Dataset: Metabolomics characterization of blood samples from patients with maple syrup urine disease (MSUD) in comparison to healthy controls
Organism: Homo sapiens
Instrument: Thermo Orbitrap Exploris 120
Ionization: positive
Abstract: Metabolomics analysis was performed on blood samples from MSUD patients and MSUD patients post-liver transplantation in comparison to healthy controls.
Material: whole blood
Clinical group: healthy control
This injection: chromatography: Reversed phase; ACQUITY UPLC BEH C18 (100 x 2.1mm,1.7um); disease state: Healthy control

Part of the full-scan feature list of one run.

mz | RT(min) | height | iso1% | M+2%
558.403 | 2.38 | 2.4e5 | 68 | -
492.364 | 2.38 | 3.4e5 | - | -
514.377 | 2.38 | 2.9e5 | 75 | -
364.342 | 2.38 | 8.0e5 | - | -
470.350 | 2.38 | 3.1e5 | - | -
319.284 | 2.38 | 2.9e5 | 20 | -
131.162 | 2.38 | 1.9e5 | - | -
448.337 | 2.38 | 1.7e5 | 58 | -
802.596 | 2.38 | 1.0e5 | - | -
536.390 | 2.39 | 2.5e5 | - | -
666.435 | 2.39 | 1.2e5 | - | -
420.332 | 2.39 | 1.2e5 | - | -
611.185 | 2.39 | 3.5e5 | 60 | -
337.314 | 2.39 | 1.3e5 | - | -
492.866 | 2.40 | 1.8e5 | 53 | -
472.828 | 2.40 | 1.1e5 | - | -
772.549 | 2.40 | 3.1e5 | 49 | -
448.363 | 2.40 | 1.3e5 | - | -
622.409 | 2.41 | 1.5e5 | - | -
689.560 | 2.41 | 1.3e5 | - | -
84.510 | 2.41 | 1.3e5 | - | -
747.567 | 2.41 | 1.1e5 | - | -
790.590 | 2.41 | 1.3e5 | - | -
613.182 | 2.41 | 1.0e5 | - | -
450.379 | 2.43 | 4.6e5 | 23 | -
555.176 | 2.43 | 2.7e5 | - | -
582.207 | 2.43 | 2.5e5 | 57 | 29
746.563 | 2.43 | 2.5e5 | - | -
371.101 | 2.43 | 1.8e5 | 27 | -
703.540 | 2.43 | 1.8e5 | - | -
478.410 | 2.43 | 1.3e5 | - | -
575.106 | 2.43 | 9.6e4 | - | -
409.201 | 2.43 | 2.4e5 | 21 | -
74.098 | 2.43 | 1.9e5 | - | -
84.510 | 2.43 | 1.1e5 | - | -
422.287 | 2.43 | 1.4e5 | - | -
158.964 | 2.43 | 1.3e5 | - | -
377.229 | 2.44 | 1.4e6 | 20 | 9
610.184 | 2.44 | 6.5e5 | - | -
559.131 | 2.44 | 1.2e5 | 44 | -
792.553 | 2.44 | 1.1e5 | - | -
431.183 | 2.44 | 1.1e5 | - | -
99.056 | 2.44 | 5.0e5 | - | -
702.537 | 2.44 | 4.2e5 | - | -
83.060 | 2.44 | 2.6e5 | - | -
399.211 | 2.44 | 2.0e5 | - | -
637.427 | 2.44 | 1.4e5 | - | -
614.484 | 2.45 | 1.2e6 | 35 | 7
658.510 | 2.45 | 7.6e5 | 40 | 9
554.176 | 2.45 | 6.5e5 | - | -
723.542 | 2.45 | 2.1e5 | 38 | -
833.588 | 2.45 | 1.3e5 | - | -
659.409 | 2.45 | 9.7e4 | - | -
725.558 | 2.45 | 4.5e5 | - | -
766.539 | 2.45 | 2.2e5 | - | -
744.555 | 2.45 | 2.0e5 | 47 | -
554.463 | 2.45 | 2.0e5 | 36 | -
556.173 | 2.45 | 1.7e5 | - | -
528.438 | 2.45 | 1.7e5 | - | -
547.360 | 2.45 | 1.0e5 | - | -
531.387 | 2.46 | 2.9e5 | 37 | -
766.575 | 2.46 | 2.3e5 | - | -
832.585 | 2.46 | 2.3e5 | - | -
757.558 | 2.46 | 1.7e5 | - | -
503.335 | 2.46 | 1.3e5 | - | -
789.617 | 2.46 | 9.6e4 | - | -
804.552 | 2.47 | 1.0e6 | 56 | -
571.461 | 2.47 | 5.8e5 | 23 | -
830.569 | 2.47 | 2.2e5 | 51 | -
658.406 | 2.47 | 2.2e5 | - | -
86.953 | 2.47 | 2.0e5 | - | -
796.548 | 2.47 | 1.8e5 | - | -
575.413 | 2.47 | 1.7e5 | 38 | -
794.531 | 2.47 | 1.3e5 | 52 | -
239.149 | 2.47 | 1.1e5 | - | -
487.361 | 2.47 | 8.0e5 | 29 | 5
510.437 | 2.47 | 6.7e5 | 35 | -
811.605 | 2.47 | 4.2e5 | - | -
636.424 | 2.47 | 3.7e5 | - | -
351.330 | 2.47 | 3.1e5 | - | -
151.096 | 2.47 | 2.7e5 | - | -
480.309 | 2.47 | 1.9e5 | - | -
744.591 | 2.47 | 1.5e5 | - | -
174.128 | 2.47 | 1.5e5 | - | -
459.308 | 2.47 | 1.3e5 | - | -
789.620 | 2.47 | 1.3e5 | - | -
195.123 | 2.47 | 3.7e5 | - | -
796.622 | 2.47 | 1.3e5 | - | -
466.410 | 2.48 | 1.3e6 | 28 | 5
756.554 | 2.48 | 3.2e5 | - | -
421.352 | 2.48 | 1.9e5 | - | -
813.621 | 2.48 | 1.9e5 | - | -
226.951 | 2.48 | 1.7e5 | - | -
798.565 | 2.48 | 1.5e5 | 54 | -
818.590 | 2.48 | 1.0e5 | - | -
378.358 | 2.48 | 1.5e6 | 20 | -
787.605 | 2.48 | 1.2e6 | 27 | -
399.308 | 2.48 | 1.2e6 | 22 | -
377.326 | 2.48 | 9.4e5 | 21 | -
701.560 | 2.48 | 8.5e5 | - | -
